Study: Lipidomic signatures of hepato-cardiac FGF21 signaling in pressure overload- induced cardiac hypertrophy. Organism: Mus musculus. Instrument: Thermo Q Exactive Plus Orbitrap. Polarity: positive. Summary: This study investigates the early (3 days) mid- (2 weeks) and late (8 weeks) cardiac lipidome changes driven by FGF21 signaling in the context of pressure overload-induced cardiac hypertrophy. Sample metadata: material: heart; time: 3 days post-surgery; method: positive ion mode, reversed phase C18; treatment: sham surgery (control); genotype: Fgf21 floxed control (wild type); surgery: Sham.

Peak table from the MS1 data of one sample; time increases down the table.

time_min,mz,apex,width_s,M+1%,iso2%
13.30,372.2739,9.3e4,87,-,-
13.30,460.2901,7.9e4,84,-,-
13.30,430.2796,7.7e4,87,-,-
13.33,688.5882,1.4e6,8,-,-
13.33,760.5857,1.4e6,22,41,-
13.33,770.6509,5.4e5,6,-,-
13.33,425.4903,2.4e5,38,-,-
13.33,167.1178,1.8e5,94,-,-
13.33,796.6221,1.6e5,24,-,-
13.33,710.5182,1.2e5,21,-,-
13.33,436.3417,9.5e4,38,-,-
13.33,450.3059,9.1e4,45,-,-
13.36,828.6465,1.2e6,14,46,11
13.36,802.6765,8.3e5,6,-,-
13.36,876.6833,8.0e5,8,58,-
13.36,514.5341,6.5e5,32,42,-
13.36,391.2834,4.7e5,28,24,-
13.36,798.6372,4.7e5,10,-,-
13.36,854.6629,4.0e5,8,-,-
13.36,371.3148,3.9e5,26,-,-
13.36,830.5687,1.8e5,34,57,-
13.36,492.4043,1.4e5,28,-,-
13.36,396.4557,1.3e5,34,-,-
13.36,416.3730,1.1e5,88,-,-
13.36,748.5277,8.4e4,20,-,-
13.36,288.1799,7.6e4,8,-,-
13.36,634.4524,7.5e4,33,-,-
13.39,835.6638,1.8e6,6,57,-
13.39,718.6107,6.6e5,12,37,-
13.39,778.5903,4.3e5,58,-,-
13.39,744.6268,2.6e5,10,-,-
13.39,432.2798,1.0e5,328,-,-
13.39,165.0908,8.2e4,14,-,-
13.43,198.1487,9.2e4,85,-,-
13.43,329.0047,8.9e4,38,-,-
13.43,297.2420,8.8e4,116,-,-
13.46,612.5555,1.7e6,6,-,-
13.46,826.6662,1.5e6,8,59,14
13.46,819.6927,1.2e6,8,-,-
13.46,845.7203,9.6e5,8,46,-
13.46,848.6838,5.9e5,8,46,-
13.46,604.6023,4.8e5,8,42,-
13.46,313.2730,3.2e5,14,-,-
13.46,630.6179,2.6e5,12,-,-
13.46,812.6164,1.7e5,24,-,-
13.46,748.5438,8.1e4,8,-,-
13.50,874.7000,1.8e6,6,63,-
13.50,689.5912,1.5e6,10,40,-
13.50,424.4869,7.9e5,40,-,-
13.50,339.2887,6.3e5,8,-,-
13.50,839.6983,5.8e5,8,46,-
13.50,601.5187,3.7e5,14,48,-
13.50,1206.7918,3.5e5,10,53,-
13.50,1189.7652,2.9e5,12,69,-
13.50,298.3462,7.9e4,32,-,-
13.53,808.6225,1.4e6,6,36,-
13.53,838.6290,5.7e5,12,45,-
13.53,818.6050,3.9e5,12,55,-
13.53,542.5655,2.3e5,36,49,-
13.53,900.7163,1.2e5,17,-,-
13.53,843.6485,1.1e5,16,-,-
13.53,195.1378,1.1e5,89,-,-
13.57,892.6778,7.9e5,8,57,-
13.57,696.6503,8.0e4,45,-,-
13.57,600.4682,7.3e4,29,-,-
13.60,665.5910,1.6e6,8,-,-
13.60,643.5270,1.0e6,6,-,-
13.60,866.6627,8.2e5,8,57,12
13.60,337.2729,6.1e5,8,-,-
13.60,603.5346,4.0e5,10,-,-
13.60,762.6371,2.8e5,10,-,-
13.60,706.6325,2.5e5,16,-,-
13.60,846.6207,1.6e5,16,-,-
13.60,582.5931,1.4e5,40,-,-
13.60,512.5035,1.2e5,51,-,-
13.60,597.6124,1.1e5,39,-,-
13.60,316.2113,8.5e4,172,-,-
13.60,167.1065,7.8e4,18,-,-
13.64,746.6087,1.1e6,6,53,-
13.64,638.6083,2.5e5,38,-,-
13.64,756.6352,1.9e5,12,-,-
13.64,152.0704,1.3e5,201,-,-
13.64,728.6020,1.0e5,51,-,-
13.67,868.6785,1.2e6,10,64,-
13.67,850.6311,6.1e5,10,-,-
13.67,698.2551,4.2e5,8,-,-
13.67,744.5907,2.0e5,12,-,-
13.67,330.2274,8.6e4,75,-,-
13.71,824.6160,1.1e6,12,50,18
13.71,811.6667,3.4e5,5,-,-
13.71,864.6446,1.5e5,14,-,-
13.71,710.5184,1.3e5,36,-,-
13.73,909.7072,7.9e5,8,-,-
13.73,904.6785,5.0e5,8,54,-
13.73,874.6677,9.0e4,8,-,-
13.76,902.6988,1.3e6,7,59,20
13.76,859.7370,5.9e5,6,58,-
13.76,721.5068,4.1e5,34,61,-
13.76,840.6438,1.4e5,7,-,-
13.76,732.6261,1.1e5,14,-,-
13.78,833.7093,1.8e6,6,51,14
13.78,858.6365,1.4e6,6,56,17
13.78,804.6475,4.8e5,10,51,-
13.78,222.1486,1.6e5,168,-,-
13.78,522.5969,1.3e5,48,-,-
13.78,892.6539,1.1e5,6,-,-
13.78,880.6176,1.0e5,5,88,-
13.78,894.6950,9.4e4,7,-,-
13.78,184.1694,7.6e4,7,-,-
13.81,808.6212,1.6e6,7,54,-
13.81,830.6624,8.8e5,11,53,15
13.81,638.6558,7.0e5,64,-,-
13.81,876.6838,6.5e5,8,53,-
13.81,694.7186,5.6e5,11,43,-
13.81,651.6508,2.4e5,8,-,-
13.81,707.4912,1.7e5,47,46,-
13.81,618.6187,1.3e5,9,-,-
13.83,832.6209,1.9e6,6,54,-
13.83,680.7030,1.1e6,11,47,11
13.83,593.5980,9.1e5,11,44,-
13.83,694.4959,1.9e5,53,-,-
13.83,908.6438,9.6e4,8,-,-
13.83,677.6748,8.5e4,44,-,-
13.83,529.4138,7.1e4,11,-,-
13.85,666.6400,1.2e6,6,46,-
13.85,737.5466,2.3e5,52,-,-
13.88,708.5117,1.1e6,36,46,-
13.88,213.1903,9.1e4,10,-,-
13.91,832.2405,1.9e6,5,-,-
13.91,640.6244,1.4e6,6,44,-
13.91,596.5980,9.1e5,6,44,-
13.91,810.6368,7.9e5,6,52,-
13.91,550.6283,4.6e5,62,-,-
13.91,754.5727,3.4e5,7,-,-
13.91,714.5882,8.1e4,37,-,-
13.91,634.4529,7.1e4,16,-,-
13.94,722.5273,1.5e6,36,46,13
13.94,798.6824,1.0e6,7,-,-
13.94,834.6364,6.3e5,7,-,-
13.94,680.4803,4.7e5,62,47,-
13.94,878.6996,4.3e5,11,60,-
13.94,736.5431,4.2e5,40,-,-
13.94,780.5877,3.5e5,7,44,-
13.94,798.6356,1.6e5,10,-,-
13.94,836.6453,1.0e5,9,-,-
13.94,742.6199,9.9e4,47,-,-
13.94,406.2432,7.2e4,11,-,-
13.94,251.1961,7.0e4,19,-,-
13.95,721.7186,1.9e6,8,46,-
13.95,652.6716,1.5e6,52,45,-
13.95,624.6403,1.4e6,40,41,8
13.95,692.6666,1.2e6,8,48,-
13.95,735.7342,1.2e6,8,47,-
13.95,656.5946,9.9e5,8,-,-
13.95,678.6508,6.8e5,8,-,-
13.95,693.6871,5.3e5,8,-,-
13.95,852.6845,4.6e5,9,55,-
13.95,225.2089,3.2e5,16,-,-
13.95,639.6593,3.0e5,44,-,-
13.95,809.6253,3.0e5,11,-,-
13.95,838.6318,2.8e5,10,-,-
13.95,676.6714,2.2e5,41,-,-
13.95,487.3926,1.2e5,11,-,-
13.95,690.6874,1.1e5,60,-,-
13.95,668.6185,9.5e4,32,-,-
13.95,685.4360,8.2e4,11,-,-
13.95,274.1644,7.8e4,73,-,-
13.95,384.2741,7.5e4,57,-,-
13.99,918.6940,1.0e6,7,59,18
13.99,804.7035,7.8e5,7,-,-
13.99,856.6784,7.0e5,9,53,-
13.99,537.5353,6.9e5,64,41,-
13.99,624.6289,2.3e5,17,41,-
13.99,778.5535,1.5e5,32,-,-
13.99,770.6509,1.0e5,44,-,-
13.99,180.1017,9.8e4,175,-,-
13.99,358.2222,8.0e4,49,-,-
14.01,841.7143,8.8e5,6,54,-
14.01,779.5938,2.2e5,59,-,-
14.01,540.5349,1.3e5,67,-,-
14.01,288.1800,7.6e4,43,-,-
14.04,184.0731,1.4e6,7,-,-
14.04,760.6217,1.1e6,6,48,12
14.04,873.7523,5.3e5,6,67,-
14.04,854.6992,4.5e5,7,61,-
14.04,640.5875,4.4e5,6,-,-
14.04,902.7325,1.5e5,6,-,-
14.04,854.6577,1.4e5,6,-,-
14.04,746.6419,8.6e4,8,-,-
14.04,327.0079,7.8e4,27,-,-
14.04,372.3104,7.4e4,25,-,-
14.07,785.6201,1.7e6,6,-,-
14.07,818.6630,1.4e6,7,52,-
14.07,828.6830,1.3e6,6,53,-
14.07,666.6030,8.3e5,6,46,-
14.07,800.6559,5.2e5,6,-,-
14.07,840.6860,4.9e5,6,-,-
14.07,596.6090,2.3e5,40,-,-
14.07,814.6707,2.1e5,6,-,-
14.07,838.1805,1.2e5,6,-,-
14.07,182.1902,7.7e4,77,-,-
14.09,876.6472,5.5e5,6,-,-
14.09,784.6223,3.8e5,7,-,-
14.09,589.5667,1.6e5,47,41,-
14.09,844.6616,1.6e5,9,-,-
14.11,808.6243,3.8e5,6,-,-
14.11,575.5034,3.4e5,6,-,-
14.11,922.6599,1.1e5,15,-,-
14.11,866.6606,1.0e5,11,-,-
14.11,302.1956,9.6e4,263,-,-
14.14,670.6105,1.9e6,5,42,11
14.14,707.7025,1.2e6,5,45,-
14.14,692.6665,8.8e5,7,50,-
14.14,894.6943,5.9e5,7,56,-
14.14,751.7561,3.4e5,9,-,-
14.14,763.7287,2.6e5,9,-,-
14.14,772.2735,2.3e5,4,-,-
14.14,551.6317,1.9e5,67,-,-
14.14,920.7099,1.2e5,8,-,-
14.14,812.6549,9.3e4,5,-,-
14.14,573.4403,8.2e4,69,-,-
14.14,374.2168,8.0e4,46,-,-
14.14,408.3679,7.5e4,30,-,-
14.16,666.6507,1.6e6,4,-,-
14.16,654.6391,4.4e5,6,-,-
14.16,828.6479,2.9e5,7,-,-
14.16,874.6524,1.3e5,15,55,-
14.18,1054.7827,2.7e5,6,85,-
14.18,651.5346,2.2e5,8,-,-
14.18,632.6343,2.0e5,8,-,-
14.18,378.2481,1.5e5,75,-,-
14.18,1113.8585,1.2e5,5,-,-
14.18,728.6034,1.2e5,9,-,-
14.18,156.1382,1.1e5,266,-,-
14.18,388.2326,8.2e4,38,-,-
14.20,802.6332,6.2e5,8,46,-
14.20,577.5195,2.4e5,6,-,-
14.20,1076.7898,1.8e5,5,-,-
14.20,352.2324,8.3e4,73,-,-
14.22,852.6480,1.1e6,4,52,-
14.22,168.1017,8.5e4,79,-,-
14.22,897.7143,7.2e4,12,-,-
14.24,749.7502,1.8e6,4,50,-
14.24,706.6829,1.7e6,4,-,-
14.24,692.6672,8.8e5,4,-,-
14.24,707.7031,7.2e5,4,-,-
14.26,818.7199,1.2e6,6,25,-
14.26,839.6987,2.5e5,5,51,-
14.26,473.2645,1.7e5,67,-,-
14.26,892.6770,1.7e5,7,50,-
14.26,764.5243,1.3e5,8,-,-
14.26,836.6535,8.0e4,6,-,-
14.27,196.1330,1.2e5,266,-,-
14.27,385.2734,8.8e4,9,-,-
14.28,239.2246,2.0e5,33,-,-
14.28,656.5830,1.8e5,6,-,-
14.28,698.6297,1.2e5,7,-,-
14.28,252.2279,7.3e4,10,-,-
14.30,828.6489,4.7e5,5,54,-
14.32,650.6458,9.2e5,4,52,-
14.32,906.2601,8.7e5,4,83,-
14.32,851.6979,4.8e5,6,50,-
14.32,682.5988,3.2e5,3,-,-
14.32,860.6542,1.5e5,4,-,-
14.34,882.7087,3.7e5,5,55,-
14.34,709.6156,3.3e5,7,-,-
14.34,708.6144,2.9e5,4,-,-
14.34,846.6377,2.6e5,5,59,-
14.34,868.6935,2.6e5,5,61,-
14.34,832.6792,2.3e5,14,54,-
14.34,793.6134,1.6e5,4,-,-
14.36,624.6297,7.0e5,4,-,-
14.36,700.6244,3.9e5,3,-,-
14.36,683.5990,3.2e5,5,-,-
14.36,896.7111,1.2e5,11,-,-
14.37,225.2090,4.1e5,33,-,-
14.37,211.1934,3.7e5,30,-,-
14.37,858.6950,2.6e5,10,60,-
14.37,227.2060,1.4e5,30,-,-
14.37,213.1904,1.2e5,29,-,-
14.38,662.6450,1.0e6,8,44,-
14.38,644.6342,4.6e5,8,45,-
14.38,1033.7441,2.9e5,5,62,-
14.38,1099.8725,1.2e5,7,-,-
14.38,306.2786,8.7e4,11,-,-
14.41,694.6823,1.6e6,5,-,-
14.41,668.6553,1.1e6,6,45,-
14.41,577.5192,7.7e5,7,40,-
14.41,1028.7892,6.1e5,7,62,104
14.41,1117.8877,2.5e5,7,-,-
14.41,344.2425,1.6e5,79,-,-
14.41,826.7118,1.5e5,13,-,-
14.41,575.5037,1.4e5,5,-,-
14.41,176.1280,1.3e5,181,-,-
14.41,458.3473,9.6e4,107,-,-
14.41,272.2579,7.9e4,75,-,-
14.41,272.1851,7.8e4,71,-,-
14.41,161.1072,7.4e4,29,-,-
14.43,835.5997,1.4e6,7,48,-
14.43,830.6985,1.1e6,11,46,18
14.43,786.6375,6.1e5,7,50,-
14.43,760.6212,5.6e5,7,-,-
14.43,651.5345,5.4e5,7,47,-
14.43,817.6575,3.9e5,8,-,-
14.43,856.7170,3.7e5,6,58,-
14.43,778.5900,3.6e5,7,-,-
14.43,625.6320,3.4e5,7,-,-
14.43,282.2785,3.0e5,7,-,-
14.43,603.5344,2.6e5,6,-,-
14.43,432.2952,2.4e5,41,-,-
14.43,404.2638,2.2e5,73,-,-
14.43,462.3058,2.0e5,59,-,-
14.43,151.0752,1.9e5,5,-,-
14.43,392.2637,1.7e5,75,-,-
14.43,450.3060,1.6e5,39,-,-
14.43,394.2796,1.6e5,32,-,-
14.43,400.2689,1.5e5,71,-,-
14.43,500.3708,1.4e5,106,-,-
14.43,474.3059,1.4e5,41,-,-
14.43,460.2901,1.4e5,71,-,-
14.43,490.3372,1.4e5,95,-,-
14.43,448.3266,1.3e5,37,-,-
14.43,803.6923,1.3e5,9,-,-
14.43,444.2953,1.3e5,58,-,-
14.43,529.4398,1.3e5,26,-,-
14.43,332.2073,1.3e5,23,-,-
14.43,404.3002,1.2e5,75,-,-
14.43,504.3530,1.2e5,41,-,-
14.43,318.3150,1.2e5,106,-,-
14.43,488.3215,1.2e5,54,-,-
14.43,386.2896,1.1e5,73,-,-
14.43,430.3159,1.1e5,106,-,-
14.43,534.3635,1.1e5,29,-,-
14.43,486.3429,1.0e5,30,-,-
14.43,342.2269,1.0e5,75,-,-
14.43,502.3370,9.7e4,61,-,-
14.43,506.3323,9.7e4,64,-,-
14.43,227.1751,9.5e4,67,-,-
14.43,352.3051,8.8e4,107,-,-
14.43,432.2590,8.7e4,64,-,-
14.43,518.3321,8.7e4,69,-,-
14.43,478.3373,8.7e4,28,-,-
14.43,414.2846,8.6e4,56,-,-
14.43,444.3317,8.5e4,37,-,-
14.43,297.2421,8.4e4,29,-,-
14.43,195.1854,8.4e4,89,-,-
14.43,516.3530,8.3e4,37,-,-
14.43,562.3588,8.0e4,14,-,-
14.43,304.1751,7.8e4,24,-,-
14.43,162.1276,7.7e4,53,-,-
14.43,414.3210,7.5e4,39,-,-
14.43,195.1491,7.4e4,65,-,-
14.43,441.3614,7.3e4,14,-,-
14.43,400.3419,7.3e4,12,-,-
14.43,416.2146,7.2e4,23,-,-
14.43,378.2119,7.1e4,25,-,-
14.47,795.6293,1.7e6,6,67,-
14.47,804.6849,6.7e5,16,54,16
14.47,645.4879,5.6e5,5,46,-
14.47,360.2378,2.2e5,73,-,-
14.47,402.2846,2.2e5,85,-,-
14.47,446.3109,2.1e5,75,-,-
14.47,390.2845,1.9e5,73,-,-
14.47,376.2324,1.8e5,75,-,-
14.47,434.2745,1.6e5,43,-,-
14.47,420.2952,1.5e5,41,-,-
14.47,348.2375,1.5e5,167,-,-
14.47,434.3109,1.5e5,71,-,-
14.47,420.2588,1.4e5,41,-,-
14.47,460.3265,1.4e5,75,-,-
14.47,386.2532,1.2e5,106,-,-
14.47,176.1392,1.2e5,67,-,-
14.47,372.2739,1.2e5,75,-,-
14.47,474.3422,1.1e5,106,-,-
14.47,370.2582,1.1e5,75,-,-
14.47,885.7143,1.0e5,9,-,-
14.47,408.2952,1.0e5,71,-,-
14.47,518.3688,9.7e4,37,-,-
14.47,488.3580,9.2e4,45,-,-
14.47,462.3422,8.9e4,16,-,-
14.47,853.6823,8.4e4,7,-,-
14.47,418.3159,8.2e4,26,-,-
14.47,472.3270,8.2e4,33,-,-
14.47,530.4426,8.1e4,11,-,-
14.47,600.4689,7.7e4,36,-,-
14.47,665.4603,7.2e4,30,-,-
14.50,515.4242,2.7e5,35,45,-
14.50,362.2530,1.7e5,77,-,-
14.50,402.2482,1.2e5,110,-,-
14.50,356.2427,9.1e4,68,-,-
14.52,695.5037,1.2e6,5,49,12
14.52,642.6036,3.5e5,3,-,-
14.52,788.6531,2.6e5,6,47,-
14.52,358.2584,1.3e5,110,-,-
14.52,846.2928,1.3e5,4,-,-
14.52,668.6187,1.2e5,4,-,-
14.52,492.3164,9.2e4,39,-,-
14.54,694.6348,2.6e5,4,-,-
14.54,748.5424,8.2e4,60,-,-
14.55,320.2062,1.3e5,106,-,-
